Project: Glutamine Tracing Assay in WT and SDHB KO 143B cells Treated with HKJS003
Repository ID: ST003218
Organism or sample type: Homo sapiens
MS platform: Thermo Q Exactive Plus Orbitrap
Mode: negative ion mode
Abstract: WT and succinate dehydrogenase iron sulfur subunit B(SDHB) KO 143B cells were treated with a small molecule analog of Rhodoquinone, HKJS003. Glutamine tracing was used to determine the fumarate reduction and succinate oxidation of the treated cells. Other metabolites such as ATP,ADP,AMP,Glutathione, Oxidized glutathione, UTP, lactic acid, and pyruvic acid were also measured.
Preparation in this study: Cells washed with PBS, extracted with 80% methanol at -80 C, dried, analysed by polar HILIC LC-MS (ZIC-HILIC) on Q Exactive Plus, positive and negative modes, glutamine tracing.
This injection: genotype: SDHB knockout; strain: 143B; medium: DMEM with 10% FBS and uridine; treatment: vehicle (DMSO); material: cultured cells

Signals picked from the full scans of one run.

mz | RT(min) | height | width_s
188.094 | 1.98 | 1.0e5 | 19
362.238 | 1.98 | 1.0e5 | 10
199.073 | 1.98 | 9.9e4 | 6
162.030 | 1.98 | 9.9e4 | 24
142.040 | 1.98 | 9.6e4 | 17
250.145 | 1.98 | 9.4e4 | 9
193.073 | 1.98 | 9.2e4 | 19
232.084 | 1.98 | 8.0e4 | 6
96.044 | 1.98 | 7.9e4 | 10
511.306 | 1.98 | 7.8e4 | 9
182.047 | 1.98 | 7.8e4 | 6
329.270 | 1.98 | 6.8e4 | 4
225.089 | 1.99 | 2.0e5 | 8
297.244 | 1.99 | 1.8e5 | 14
303.233 | 1.99 | 1.2e5 | 11
239.105 | 1.99 | 1.1e5 | 19
255.244 | 1.99 | 9.7e4 | 16
255.101 | 1.99 | 9.1e4 | 9
305.249 | 1.99 | 8.5e4 | 11
555.274 | 1.99 | 7.6e4 | 12
257.240 | 2.00 | 3.8e5 | 10
892.573 | 2.00 | 1.9e5 | 13
307.265 | 2.00 | 1.5e5 | 8
894.588 | 2.00 | 1.4e5 | 13
854.593 | 2.00 | 1.4e5 | 16
483.274 | 2.00 | 1.3e5 | 10
714.510 | 2.00 | 1.2e5 | 12
350.216 | 2.00 | 1.2e5 | 7
251.202 | 2.00 | 8.0e4 | 10
327.233 | 2.00 | 6.8e4 | 10
262.096 | 2.00 | 6.6e4 | 4
295.137 | 2.00 | 5.9e4 | 9
295.070 | 2.00 | 5.7e4 | 7
315.137 | 2.00 | 5.5e4 | 9
508.474 | 2.00 | 5.0e4 | 10
509.289 | 2.01 | 3.8e5 | 9
271.228 | 2.01 | 2.0e5 | 11
697.483 | 2.01 | 1.6e5 | 16
534.490 | 2.01 | 1.5e5 | 9
255.247 | 2.01 | 1.0e5 | 11
599.501 | 2.01 | 7.7e4 | 14
647.458 | 2.01 | 7.0e4 | 17
265.254 | 2.01 | 6.0e4 | 9
804.578 | 2.03 | 4.0e5 | 27
277.145 | 2.03 | 3.5e5 | 7
842.557 | 2.03 | 3.3e5 | 13
489.302 | 2.03 | 2.9e5 | 30
536.506 | 2.03 | 2.7e5 | 10
830.593 | 2.03 | 2.5e5 | 20
870.587 | 2.03 | 2.5e5 | 13
790.524 | 2.03 | 2.4e5 | 12
341.306 | 2.03 | 2.4e5 | 9
866.557 | 2.03 | 1.8e5 | 14
700.501 | 2.03 | 1.5e5 | 24
269.132 | 2.03 | 1.4e5 | 7
852.577 | 2.03 | 1.3e5 | 14
299.259 | 2.03 | 1.3e5 | 11
840.541 | 2.03 | 1.2e5 | 10
829.581 | 2.03 | 1.2e5 | 13
255.088 | 2.03 | 9.9e4 | 12
796.555 | 2.03 | 9.7e4 | 17
251.096 | 2.03 | 9.3e4 | 13
388.156 | 2.03 | 8.8e4 | 9
833.575 | 2.03 | 8.3e4 | 9
744.555 | 2.03 | 8.0e4 | 13
91.176 | 2.03 | 7.7e4 | 27
88.062 | 2.03 | 6.4e4 | 13
90.952 | 2.03 | 6.1e4 | 9
94.067 | 2.03 | 6.0e4 | 16
239.202 | 2.03 | 4.1e5 | 10
343.322 | 2.03 | 3.7e5 | 10
671.467 | 2.03 | 3.6e5 | 16
249.078 | 2.03 | 1.2e5 | 8
249.154 | 2.03 | 1.1e5 | 11
236.096 | 2.05 | 4.2e5 | 10
645.451 | 2.05 | 3.3e5 | 14
776.546 | 2.05 | 2.2e5 | 14
239.238 | 2.05 | 1.8e5 | 9
802.562 | 2.05 | 1.7e5 | 14
269.213 | 2.05 | 1.7e5 | 23
816.541 | 2.05 | 1.4e5 | 12
252.074 | 2.05 | 1.0e5 | 8
826.561 | 2.05 | 8.2e4 | 12
752.547 | 2.05 | 8.0e4 | 9
473.307 | 2.05 | 7.8e4 | 30
239.060 | 2.05 | 7.2e4 | 14
336.328 | 2.05 | 5.3e4 | 6
241.574 | 2.05 | 5.2e4 | 10
643.435 | 2.06 | 7.3e4 | 13
688.493 | 2.06 | 6.6e4 | 17
342.310 | 2.06 | 6.1e4 | 9
689.474 | 2.06 | 5.7e4 | 10
848.598 | 2.08 | 3.2e5 | 30
828.578 | 2.08 | 2.2e5 | 17
832.608 | 2.08 | 1.6e5 | 32
806.556 | 2.08 | 1.4e5 | 16
767.529 | 2.08 | 1.0e5 | 10
856.608 | 2.08 | 7.7e4 | 16
207.139 | 2.08 | 7.0e4 | 9
135.019 | 2.08 | 6.3e4 | 6
896.601 | 2.08 | 6.2e4 | 6
122.071 | 2.08 | 5.9e4 | 9
180.989 | 2.08 | 5.8e4 | 12
352.076 | 2.08 | 4.1e5 | 9
233.155 | 2.08 | 1.5e5 | 9
244.138 | 2.08 | 1.2e5 | 7
419.258 | 2.08 | 8.3e4 | 29
657.487 | 2.08 | 7.9e4 | 22
673.482 | 2.10 | 3.7e5 | 27
353.049 | 2.10 | 3.1e5 | 9
269.140 | 2.10 | 3.1e5 | 7
699.498 | 2.10 | 2.3e5 | 24
241.072 | 2.10 | 2.0e5 | 10
805.581 | 2.10 | 1.9e5 | 24
823.583 | 2.10 | 1.1e5 | 26
832.571 | 2.10 | 1.1e5 | 14
206.163 | 2.10 | 9.9e4 | 41
197.154 | 2.10 | 7.6e4 | 12
100.003 | 2.10 | 7.3e4 | 6
167.057 | 2.10 | 6.5e4 | 9
71.013 | 2.10 | 6.0e4 | 12
223.028 | 2.10 | 5.6e4 | 17
631.472 | 2.10 | 8.6e4 | 22
417.338 | 2.10 | 5.1e4 | 12
211.134 | 2.12 | 8.6e4 | 13
213.078 | 2.12 | 7.5e4 | 16
183.138 | 2.12 | 7.2e4 | 12
234.064 | 2.12 | 7.1e4 | 10
803.565 | 2.12 | 6.4e4 | 10
176.046 | 2.12 | 6.2e4 | 6
725.513 | 2.12 | 5.8e4 | 16
850.605 | 2.12 | 5.5e4 | 6
429.081 | 2.13 | 4.0e5 | 9
528.274 | 2.13 | 7.1e4 | 12
398.266 | 2.13 | 5.9e4 | 9
134.894 | 2.15 | 2.1e5 | 30
761.548 | 2.15 | 1.6e5 | 16
219.175 | 2.15 | 9.8e4 | 22
365.118 | 2.15 | 8.7e4 | 6
659.503 | 2.15 | 8.6e4 | 29
807.560 | 2.15 | 8.1e4 | 16
833.612 | 2.15 | 7.2e4 | 32
131.070 | 2.15 | 5.3e4 | 6
524.300 | 2.15 | 4.2e5 | 9
616.472 | 2.15 | 3.0e5 | 23
614.456 | 2.15 | 9.8e4 | 16
675.488 | 2.15 | 8.1e4 | 30
492.347 | 2.15 | 7.5e4 | 13
685.518 | 2.15 | 6.3e4 | 33
735.531 | 2.17 | 1.1e5 | 13
253.145 | 2.17 | 1.1e5 | 12
619.290 | 2.17 | 8.7e4 | 10
136.891 | 2.17 | 8.1e4 | 12
169.123 | 2.17 | 6.6e4 | 6
747.567 | 2.17 | 6.5e4 | 9
197.083 | 2.17 | 5.8e4 | 6
103.039 | 2.17 | 5.5e4 | 16
218.104 | 2.17 | 5.5e4 | 6
500.279 | 2.18 | 8.8e4 | 10
477.344 | 2.18 | 7.4e4 | 12
236.079 | 2.18 | 6.1e4 | 9
642.488 | 2.18 | 5.5e4 | 23
621.305 | 2.18 | 5.4e4 | 10
331.143 | 2.18 | 5.3e4 | 14
464.315 | 2.20 | 2.0e5 | 9
617.475 | 2.20 | 1.2e5 | 23
84.027 | 2.20 | 8.5e4 | 7
153.091 | 2.20 | 6.5e4 | 143
141.030 | 2.20 | 6.0e4 | 7
494.253 | 2.20 | 5.5e4 | 12
478.294 | 2.20 | 2.8e5 | 10
329.191 | 2.20 | 2.4e5 | 7
571.290 | 2.20 | 1.3e5 | 9
437.287 | 2.20 | 5.7e4 | 10
480.310 | 2.22 | 3.3e5 | 10
165.040 | 2.22 | 1.5e5 | 30
74.004 | 2.22 | 1.0e5 | 7
423.289 | 2.22 | 8.2e4 | 13
270.117 | 2.22 | 7.4e4 | 4
872.602 | 2.22 | 5.9e4 | 11
270.026 | 2.23 | 7.2e4 | 7
496.269 | 2.23 | 6.9e4 | 10
463.284 | 2.23 | 6.9e4 | 10
610.373 | 2.23 | 6.9e4 | 12
117.033 | 2.24 | 3.4e5 | 7
171.059 | 2.24 | 2.1e5 | 7
452.279 | 2.24 | 1.5e5 | 9
155.107 | 2.24 | 1.2e5 | 23
849.603 | 2.24 | 1.1e5 | 35
158.060 | 2.24 | 1.1e5 | 9
780.573 | 2.24 | 8.4e4 | 27
78.958 | 2.24 | 8.0e4 | 40
99.044 | 2.24 | 7.2e4 | 19
667.191 | 2.25 | 2.6e5 | 6
568.363 | 2.25 | 2.5e5 | 10
436.284 | 2.25 | 2.0e5 | 9
437.268 | 2.25 | 1.9e5 | 10
566.347 | 2.25 | 1.4e5 | 10
355.074 | 2.25 | 1.1e5 | 7
417.074 | 2.25 | 8.9e4 | 7
